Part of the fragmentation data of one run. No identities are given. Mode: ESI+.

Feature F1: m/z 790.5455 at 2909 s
370.2868:18 399.0845:19 530.6578:15 534.6118:10 598.6450:8 605.5826:16 610.7159:10 628.5740:15 649.5983:100 692.6724:17 700.4441:8 703.5046:17 710.7192:59 772.5060:37

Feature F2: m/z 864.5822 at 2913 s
184.0829:100 258.1237:38 268.0202:7 324.3513:11 554.3998:12 566.4225:14 607.6132:57 679.6864:22 719.6412:6 763.6466:14 766.7184:8 784.6254:80 806.6987:14 847.8613:10

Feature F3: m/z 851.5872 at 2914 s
324.2759:28 385.2748:14 465.4122:2 496.3034:8 566.2979:25 607.5684:100 666.6233:5 732.6683:15 753.6597:2 772.7089:5 788.5980:3 805.4196:2 806.5475:32 833.8087:4

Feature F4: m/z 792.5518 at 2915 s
183.9548:100 342.1108:2 452.3469:1 503.6880:1 550.8165:2 552.2469:2 565.5569:2 568.2739:2 585.6027:2 612.9188:2 651.6489:19 705.5427:3 712.3340:5 774.6238:3

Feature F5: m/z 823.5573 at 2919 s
343.3185:17 483.4850:38 548.3665:34 612.5298:21 638.5419:89 674.5903:50 725.7991:30 814.5404:100

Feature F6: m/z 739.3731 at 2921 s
265.2470:54 303.2502:46 457.3855:47 475.4321:57 541.3585:26 558.7267:35 568.4215:33 584.6099:30 603.6451:100 641.3312:25 656.9303:27 681.7139:40 683.6151:32 722.6393:63

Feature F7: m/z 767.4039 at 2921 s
268.1729:29 341.3732:16 342.1766:40 376.3961:35 470.9929:18 607.5505:19 609.5573:22 625.5877:53 626.6077:78 653.6161:18 678.2931:25 708.5035:52 711.7560:20 749.8018:100

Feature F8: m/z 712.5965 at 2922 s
252.2677:10 253.2714:10 264.2681:96 265.2714:100 266.2745:30 282.2787:9 283.2821:9 284.2842:3 285.2982:3 520.5347:3 532.5363:5 534.5505:5 549.5416:2 550.5455:5

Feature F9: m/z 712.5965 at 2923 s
264.2033:36 265.2107:53 266.3102:14 285.3475:3 520.6530:3 530.5367:19 531.5333:53 532.5334:100 533.5547:10 534.5881:9 548.4299:10 549.5593:22 550.5364:37 551.6191:2

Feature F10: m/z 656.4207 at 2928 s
443.1758:5 444.1795:3 499.2384:100 500.2422:85 555.3014:64 556.3044:67 611.3636:15 612.3673:19

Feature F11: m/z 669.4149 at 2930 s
277.2617:8 340.0681:10 382.3430:9 553.5710:9 571.5899:17 605.6225:14 606.5285:9 610.6843:8 611.4417:100 613.4454:7 623.3706:11 624.3693:25 625.4467:10 652.5314:8

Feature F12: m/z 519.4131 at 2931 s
123.1165:53 199.1762:63 487.6713:48 493.8937:51 499.2229:100 512.4320:50

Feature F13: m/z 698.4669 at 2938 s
219.1476:25 253.0940:27 279.0485:59 344.2618:72 391.1467:100 436.3897:79 471.1513:43 517.5121:20 576.6221:43 600.8240:47 643.3637:32 681.6222:26

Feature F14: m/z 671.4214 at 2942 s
195.1203:3 201.0461:4 203.2245:6 245.2134:4 269.2241:13 385.3113:100 439.4347:2 607.4645:3 608.6291:7 611.3445:7 612.4985:35 613.4315:9 653.6490:6 654.3687:5

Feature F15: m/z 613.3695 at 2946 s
368.1467:1 369.1508:1 387.1123:2 388.1165:6 389.1196:5 443.1764:5 444.1796:29 445.1824:38 499.2387:5 500.2423:47 501.2452:100 557.3074:3

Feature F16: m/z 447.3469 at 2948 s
85.0684:15 135.1062:3 141.1161:69 148.9725:10 197.2034:3 220.1465:4 250.1888:4 289.0888:100 307.1830:22 375.2256:3 389.4058:3 417.7724:2 429.4693:14 431.1490:2

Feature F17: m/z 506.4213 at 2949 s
229.1908:3 350.4207:4 351.3898:13 404.2738:6 408.8607:2 430.2015:4 433.4002:2 445.8313:2 461.4047:100 462.0990:2 473.9758:3 476.0646:2 488.3860:12 489.4338:6

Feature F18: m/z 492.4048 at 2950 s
127.0119:33 149.0231:100 181.0586:29 196.0868:6 204.2267:6 209.0538:12 225.9958:6 284.2938:39 302.7239:5 443.1609:10 458.7401:6 475.5542:6

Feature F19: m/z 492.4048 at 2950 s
152.1402:16 403.0022:100 439.1642:86

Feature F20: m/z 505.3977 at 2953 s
101.0247:6 108.0441:11 108.9955:7 156.0394:9 182.1594:6 191.2417:7 222.0856:35 224.0977:7 236.8001:6 350.3404:100 451.8227:7 474.3228:13 481.0309:6 499.2218:11

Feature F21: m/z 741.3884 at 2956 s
184.1319:5 365.3611:4 560.6504:12 578.7074:8 579.5920:4 599.5562:15 600.5575:32 678.3247:100 695.7382:6 696.5544:26 706.4885:17 722.6440:7 723.5516:17 724.3707:92

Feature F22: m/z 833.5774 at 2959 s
91.0541:2 93.0691:2 95.0852:2 105.0702:2 109.1011:2 119.0852:2 124.9998:2 131.0854:2 159.1169:2 184.0728:100 185.0764:16 186.0772:4 549.1482:2 651.5321:21

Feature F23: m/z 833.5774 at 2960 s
184.0066:17 185.0069:20 488.5308:30 506.2287:16 549.1723:100 651.6812:40 652.7155:21 663.0239:22 735.5254:25 736.4822:17 785.9921:21 788.8091:22 815.4387:32 816.4926:16

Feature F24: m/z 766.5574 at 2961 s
201.0184:17 403.3718:42 500.2913:16 563.3511:27 610.4686:5 625.5052:100 666.6346:21 710.4757:51 748.2849:10 749.6533:6

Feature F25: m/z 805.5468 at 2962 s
95.0851:4 97.1012:3 119.0846:3 131.0846:3 184.0727:100 185.0762:13 301.3730:2 311.2396:2 333.3340:2 341.3024:3 620.1494:2 651.5242:11 652.5148:5 707.3457:2

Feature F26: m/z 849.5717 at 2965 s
577.7258:20 578.6890:57 649.7007:17 651.5513:100 652.5500:15 653.6661:32 654.6694:89 664.6138:63 667.6505:80 751.6183:16 786.4486:11 790.6746:18 804.6578:39 831.0320:13

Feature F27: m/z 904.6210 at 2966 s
288.0195:12 340.1103:9 561.5094:11 651.6820:12 662.5270:27 706.0309:32 775.7875:32 839.8762:67 843.7163:25 846.7330:100 859.7053:19 861.3160:25 888.5593:22

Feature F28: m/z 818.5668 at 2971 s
184.0544:100 490.2792:3 522.4541:4 550.3017:8 590.5854:4 651.6606:7 663.7047:3 677.7493:5 678.5652:9 679.8694:4 681.7095:6 720.6227:17 799.8716:2 801.4546:3

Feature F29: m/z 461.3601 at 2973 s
99.0950:6 154.8392:9 167.1676:7 170.0378:9 289.1904:100 290.0469:14 303.1606:59 405.2686:10 443.3069:68 445.3711:13

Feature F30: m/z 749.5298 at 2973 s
95.0850:3 184.0729:100 185.0759:6 283.2432:4 287.3555:3 311.2352:16 341.3022:6 364.2391:4 367.2607:7 417.0839:4 490.3152:4 576.6467:4 629.4675:4 651.5170:11

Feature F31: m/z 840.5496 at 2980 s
184.0792:14 528.3878:2 652.4606:2 653.6240:24 654.6130:16 655.5892:37 697.6775:4 698.5242:11 699.5565:100 700.2593:2 742.6327:10 753.5229:2 781.6638:6 822.6670:7

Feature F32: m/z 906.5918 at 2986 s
183.9422:100 355.1317:5 429.1331:5 568.4875:6 596.4722:8 629.7524:5 651.6256:27 721.5983:5 848.0427:7 848.6971:41 861.6742:5 887.7128:4 888.7472:15 889.7343:6

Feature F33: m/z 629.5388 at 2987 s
186.0551:1 203.1237:2 204.1526:3 269.2157:4 270.2218:6 271.2160:4 326.2762:2 341.2486:48 342.2376:100 343.2803:69 344.2247:3 345.2752:2 464.3417:1 611.6228:1

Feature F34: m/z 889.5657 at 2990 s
288.3275:17 341.1840:9 342.3052:12 343.3561:5 344.2606:25 608.4700:7 627.7194:21 628.7156:31 629.6063:100 630.4708:5 708.7108:9 755.4828:5 811.6749:6 871.7002:22

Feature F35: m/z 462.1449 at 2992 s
95.0856:8 148.0303:5 149.0448:27 197.0197:24 299.3394:5 323.7946:4 341.0176:11 342.0177:49 359.0276:35 360.0277:100 430.0898:22 441.1650:6 442.8741:6

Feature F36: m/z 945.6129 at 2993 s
319.0431:4 334.1708:3 339.3506:4 563.3077:3 624.8898:3 627.6473:10 759.6704:13 760.4856:100 761.9698:4 778.5217:3 804.6055:5 857.6652:3 858.4934:27 927.7068:19

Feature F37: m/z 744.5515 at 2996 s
183.9979:100 184.9014:2 205.0793:2 348.2028:1 471.4679:1 484.5473:1 511.4054:1 520.3069:2 526.3959:1 562.3687:1 658.5764:2 688.4281:2 726.6658:3 744.5607:21

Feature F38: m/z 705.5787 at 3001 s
124.9996:2 184.0728:100 185.0765:26 186.0772:12

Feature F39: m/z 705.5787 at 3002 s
183.9920:100 185.0183:35 186.0221:12 687.6495:16

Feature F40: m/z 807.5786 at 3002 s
184.0814:100 185.0981:13 227.1272:5 482.3545:10 494.4864:5 523.3945:8 524.2133:4 628.4929:6 651.6230:13 667.6268:6 720.5923:8 789.4761:23 790.5486:13 798.6215:4

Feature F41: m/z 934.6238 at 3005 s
312.0511:2 341.4045:2 627.5868:19 628.6337:42 629.6320:100 630.5200:2 651.6794:2 652.9309:2 749.6121:3 855.6411:2 878.7844:3 889.8235:5 916.2810:3 917.3684:2

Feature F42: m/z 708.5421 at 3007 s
184.0340:100 185.0313:31 186.0449:14

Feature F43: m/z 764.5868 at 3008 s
362.0009:27 380.2565:35 467.3096:29 482.4388:18 575.4380:15 579.3824:25 623.4785:100 633.0872:18 705.3728:14 732.3510:28 745.8925:32 747.1520:67

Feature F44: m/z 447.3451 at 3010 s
99.0995:11 141.1779:32 203.1879:3 237.9705:4 289.1908:100 307.1738:16 342.3889:3 376.2095:3 391.1012:3 403.0295:4 411.1352:3 429.3693:4 430.1314:4 431.1505:71

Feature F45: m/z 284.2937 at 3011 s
102.1288:5 166.0540:3 185.2041:6 199.1659:5 213.1602:4 214.2090:5 223.0048:3 241.2679:4 248.3020:62 249.2762:44 252.1859:4 265.2176:3 266.2774:100 267.2321:65

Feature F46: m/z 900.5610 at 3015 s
350.2130:28 543.0972:17 572.3571:30 584.5798:18 640.6047:16 659.6059:30 713.7000:26 715.5348:93 725.4493:23 760.6786:21 802.5894:41 813.5049:27 883.7213:22 900.5482:100

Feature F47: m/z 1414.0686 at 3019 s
706.6013:83 707.5653:100 708.5502:22 720.5543:13 721.5699:16 722.5713:4 792.6553:2 889.5911:4 890.6151:6 891.7346:2 1354.0524:4 1355.0460:2

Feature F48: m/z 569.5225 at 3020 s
235.2239:15 268.1922:18 320.3064:30 341.2609:31 398.6634:9 410.4581:16 429.2111:12 495.3961:8 513.3331:12 523.4869:14 526.3845:31 535.3836:9 551.2980:100 552.5643:63

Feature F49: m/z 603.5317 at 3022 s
135.0005:3 149.0769:2 151.0925:2 163.1116:2 165.0625:1 177.1604:1 223.1205:1 247.1945:10 265.1931:41 321.3360:8 323.2607:1 529.4908:7 547.5753:2 603.5386:100

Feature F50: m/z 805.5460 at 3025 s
91.0542:3 95.0849:5 105.0700:3 131.0853:6 159.1164:3 184.0729:100 185.0765:12 201.1621:3 311.2381:3 341.3024:6 582.7274:3 651.5334:12 706.5499:3 725.6293:3

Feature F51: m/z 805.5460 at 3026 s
223.0329:27 390.2499:27 520.2581:32 522.9515:26 549.2726:27 649.9942:42 651.7386:100 665.0975:34 668.4657:24 707.5933:42 708.4325:44 763.6063:31 787.6946:43 788.7123:83

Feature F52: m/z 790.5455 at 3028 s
184.1460:12 270.2659:9 310.3317:13 341.2495:7 433.5008:6 506.3221:6 523.5037:8 621.5012:6 649.6143:100 650.5913:11 652.5294:10 653.5853:70 692.5687:58 710.7632:7

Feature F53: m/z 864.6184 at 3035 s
241.0384:9 255.0009:9 341.2174:20 677.4752:8 678.6814:9 679.6906:100 680.3794:8 708.5164:8 709.6071:8 777.5563:19 806.6344:75 808.4456:9 846.4254:40 847.9292:8

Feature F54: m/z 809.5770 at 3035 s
124.9997:4 184.0730:100 185.0767:32 186.0773:21 187.0806:2

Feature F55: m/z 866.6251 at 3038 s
184.1057:6 568.5101:6 627.4067:5 681.5748:64 736.5455:5 768.6357:5 787.6083:7 803.7164:7 806.7178:10 808.5143:100 809.4637:7 848.5957:32 849.8059:8 859.7773:8

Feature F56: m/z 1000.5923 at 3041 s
348.2500:16 375.2364:39 392.2845:13 401.1450:22 464.5025:58 498.3859:35 564.3082:66 737.8630:100 758.7080:57 772.6370:19 816.8690:35 981.9176:97

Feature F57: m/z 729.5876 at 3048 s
184.0628:99 211.2534:17 266.2263:13 305.3787:16 435.0657:10 480.3946:11 491.5583:36 530.4617:10 631.5531:31 670.0974:100 670.7354:55 710.9839:28 711.6543:64

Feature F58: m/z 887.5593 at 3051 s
468.4305:11 603.5458:12 627.6499:100 701.7618:14 702.6917:51 703.7891:8 751.6686:7 758.7701:12 789.6516:9 801.4114:8 803.4128:10 828.5667:9 869.7693:42 870.5317:16

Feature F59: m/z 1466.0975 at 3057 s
732.6903:100 733.6129:100 734.5907:15 746.6556:13 747.6249:16 748.6130:3 817.8502:1 818.8073:1 857.6130:1 915.6376:5 916.6804:7 917.6636:1 1406.0813:4 1407.1373:2

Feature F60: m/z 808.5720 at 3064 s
183.9764:100 185.0008:24 185.9909:10 551.3110:1

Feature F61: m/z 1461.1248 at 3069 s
729.6765:58 732.6754:79 733.6741:4 746.5509:7 817.8645:5 912.7334:4 913.8196:2 915.6610:100 916.7283:11 1179.0394:6

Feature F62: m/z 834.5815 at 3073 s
184.1798:100 185.1956:33 186.1005:14 208.0556:23 341.3349:18 498.4286:7 550.2396:12 570.3436:13 627.5173:8 649.7990:55 651.6063:29 736.7064:83 747.7072:68 812.0199:26

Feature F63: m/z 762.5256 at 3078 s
184.0877:15 489.1123:2 574.6285:3 577.6504:100 582.5950:3 584.7052:2 603.5061:40 604.1364:3 621.6365:17 623.7657:3 625.6071:29 626.6276:3 664.7549:5 745.6230:3

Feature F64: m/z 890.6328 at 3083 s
242.0901:8 284.1111:10 421.4123:7 505.3943:8 506.3676:7 606.4089:6 672.4135:11 707.5273:100 769.7434:7 803.5725:7 831.4243:41 847.3378:22 872.5641:29 881.0115:9

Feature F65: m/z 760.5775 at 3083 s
184.1080:11 185.9613:6 432.2917:9 468.1642:5 476.2495:5 507.4785:13 524.4606:10 527.6237:6 563.5885:13 662.7045:13 673.6143:100 674.6897:10 691.5083:37 699.5167:9

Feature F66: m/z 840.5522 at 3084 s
496.7442:9 511.6163:11 542.4354:12 604.8093:16 634.4406:10 653.5951:45 655.6373:100 657.3387:95 699.8091:13 703.5898:22 742.6008:18 781.4866:98 822.7167:25 823.4883:15

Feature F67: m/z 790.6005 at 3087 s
183.9869:49 239.1949:15 325.1968:11 370.2677:7 450.2745:10 506.5451:17 590.3904:7 608.5128:11 649.6788:82 650.6888:56 651.9041:24 653.7562:16 692.5880:100 772.6260:7

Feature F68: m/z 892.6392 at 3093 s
564.2339:12 627.6725:6 707.5170:45 708.4491:9 709.4674:36 725.5349:10 751.7321:11 756.6586:13 794.7332:11 805.4445:15 832.5533:8 833.5035:17 834.7500:100 874.6766:13

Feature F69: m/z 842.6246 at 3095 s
184.0150:18 402.1617:30 505.3984:8 514.3174:10 623.7157:10 660.5969:36 702.7965:18 704.2107:26 744.6555:39 756.9058:17 783.3865:100 786.4482:32 824.8035:75 825.4978:25

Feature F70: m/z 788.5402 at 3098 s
184.0384:10 213.2661:1 264.1482:1 311.2210:2 350.3657:1 352.2889:1 448.3140:1 603.6317:100 608.6661:2 647.6442:20 651.7101:8 690.6464:23 708.5940:2 770.6356:6

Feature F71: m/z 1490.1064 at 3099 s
706.6267:2 707.6500:2 732.5469:92 746.6067:14 758.5886:100 772.5958:16 782.6489:2 783.6907:4 797.6792:1 843.7238:2 915.7362:5 941.6140:6 942.7642:2 1431.1699:5

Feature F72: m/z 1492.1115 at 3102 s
732.6422:69 733.6078:72 734.8384:9 746.7524:12 747.6362:9 758.6607:76 759.6383:100 761.0128:9 772.6300:11 773.5748:10 774.5020:6 839.8157:6 915.6185:11 1431.9709:10

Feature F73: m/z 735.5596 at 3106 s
98.9841:1 104.1070:1 124.9996:7 127.0039:1 184.0730:100 185.0766:31 186.0773:21 187.0808:2

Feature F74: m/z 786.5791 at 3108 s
124.9995:4 184.0729:100 185.0766:42 186.0772:42 187.0806:9 188.0813:1

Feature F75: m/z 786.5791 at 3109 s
184.0374:100 185.0495:28 186.0802:55 187.0268:4 195.1682:2 499.2691:5 502.2126:3 601.5725:3 649.8909:2 688.7070:2 727.4969:3

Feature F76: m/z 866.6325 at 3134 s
184.0902:8 394.3806:7 538.6906:4 575.3602:5 683.4923:100 725.6345:8 777.6195:14 807.5393:57 808.6105:21 834.7190:6 848.9895:11 849.6063:16

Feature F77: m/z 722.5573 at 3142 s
166.9431:3 184.0643:100 185.0448:12 186.0766:11 198.8093:3 312.2538:5 480.7479:3 581.4292:3 624.4272:2 713.5452:4

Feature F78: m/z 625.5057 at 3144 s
143.0233:15 145.0372:17 159.0599:18 169.0361:13 171.0954:13 185.1639:15 201.1140:13 211.0789:14 239.1483:21 240.1709:21 313.2509:85 314.2518:100 315.2774:45 368.2935:19

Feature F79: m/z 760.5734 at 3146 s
183.9652:100 184.9734:31 186.0096:12 368.0557:8 498.3900:11 503.4101:4 581.6355:7 741.9904:3

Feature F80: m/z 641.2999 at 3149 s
255.2250:32 283.3131:100 311.2201:54 487.3647:3

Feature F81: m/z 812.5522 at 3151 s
183.9779:55 185.0001:22 186.0634:17 187.0282:8 444.3542:2 526.3434:1 627.6007:100 628.6942:3 671.6132:28 713.3286:1 714.5144:28 769.5869:36 794.5649:1 812.5463:4

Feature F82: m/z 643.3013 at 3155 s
268.3216:11 269.2979:5 340.0440:5 340.9317:5 342.0551:12 503.4731:2 624.3694:5 625.6345:17 626.2697:100 626.9885:5

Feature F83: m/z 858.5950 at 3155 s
184.0407:100 208.1190:6 484.5269:5 516.5098:3 530.4292:6 548.3721:3 651.6879:5 673.5675:51 674.3647:4 696.8779:5 760.6526:11 771.5774:38 778.4000:7 858.5944:12

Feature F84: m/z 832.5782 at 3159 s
184.0488:36 506.2157:2 549.3021:1 625.7352:1 634.4568:1 648.6556:2 649.5152:24 650.1519:2 690.6216:1 745.6355:3 772.4926:18 773.5525:100 774.8414:3

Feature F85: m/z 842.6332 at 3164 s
185.1084:2 218.0141:2 390.3519:2 416.4566:2 635.6807:3 659.4862:6 688.9170:3 699.6439:2 701.6295:100 754.5939:2 783.7068:18 784.6270:4 824.7037:8 825.3706:2

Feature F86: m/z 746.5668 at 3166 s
183.9568:100 489.3504:10 504.4097:8 508.3637:6 560.5376:9 623.6002:63 649.8350:8 683.7200:20 704.2762:15 719.7977:15

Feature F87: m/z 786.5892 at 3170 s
184.1604:100 185.1223:30 186.1266:16 186.9873:3 447.4665:4 506.7499:10 520.5262:9 522.5404:2 645.6338:22 663.5793:9 740.9673:3 743.5405:26 744.2056:3 786.5854:40

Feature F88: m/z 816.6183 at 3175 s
389.3547:3 504.5135:2 532.3563:2 588.2820:2 607.9470:2 630.4601:3 631.5553:13 649.6210:3 675.5894:100 676.7383:7 718.5677:6 759.0743:6 773.4868:5 781.7017:4

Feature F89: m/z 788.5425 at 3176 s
184.0947:70 185.9981:19 359.2431:11 423.1934:13 430.2681:13 555.3690:12 603.6564:100 647.5582:98 651.7065:73 665.2673:18 684.7042:12 690.7377:19 744.7748:12 745.6753:26

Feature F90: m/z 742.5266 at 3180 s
599.6158:11 600.6207:62 601.5342:100 602.2845:4

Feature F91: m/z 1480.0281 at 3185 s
313.2847:9 314.2654:2 599.5283:83 600.5611:71 732.5393:2 733.7390:3 734.7567:2 740.5391:100 741.5267:88 742.3329:2 746.6384:3 747.6368:6 748.6314:3 1421.3281:2

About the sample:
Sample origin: Mus musculus
Instrument: LTQ Orbitrap Velos
Time: 4 days
Material: brain cortex
Strain: C57BL/6J
Method: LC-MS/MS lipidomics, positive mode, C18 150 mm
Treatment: mock (PBS)
Extract: MPLEx chloroform/methanol, lipid phase
Title: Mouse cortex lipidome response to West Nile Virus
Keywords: omics, lipidomics, WNV
